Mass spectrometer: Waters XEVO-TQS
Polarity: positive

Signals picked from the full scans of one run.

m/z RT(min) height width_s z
185.574 2.79 8.3e6 12 -
186.330 2.79 7.9e6 14 -
202.341 2.79 6.8e6 20 -
186.267 2.79 6.7e6 20 -
186.393 2.79 5.8e6 8 -
218.288 2.82 1.4e7 44 -
218.099 2.82 1.4e7 42 -
218.036 2.82 1.3e7 44 -
217.847 2.82 1.3e7 42 -
218.351 2.86 1.2e7 40 -
174.480 2.89 5.8e6 10 -
217.595 2.92 8.5e6 24 -
308.105 2.92 6.7e6 16 -
307.979 2.92 6.3e6 12 -
318.001 2.92 5.7e6 32 -
192.193 2.96 4.3e7 20 -
192.003 2.96 4.2e7 20 2
192.256 2.96 4.0e7 20 -
191.877 2.96 3.9e7 22 -
192.066 2.96 3.8e7 22 2
192.319 2.96 3.7e7 22 -
191.814 2.96 3.5e7 22 -
192.382 2.96 3.2e7 22 -
191.688 2.96 2.9e7 22 -
192.445 2.96 2.3e7 20 -
191.562 2.96 2.0e7 20 -
217.658 2.96 1.0e7 36 -
308.231 2.96 8.4e6 10 -
218.477 2.96 7.3e6 24 -
170.068 2.96 6.8e6 46 -
170.257 2.96 6.4e6 30 -
318.064 2.96 6.3e6 42 -
307.853 2.96 6.3e6 12 -
308.357 2.96 6.1e6 10 -
192.130 2.99 3.9e7 22 -
191.940 2.99 3.9e7 20 -
191.751 2.99 3.4e7 20 -
191.625 2.99 2.8e7 20 -
153.427 2.99 7.4e6 16 -
169.816 2.99 5.8e6 26 -
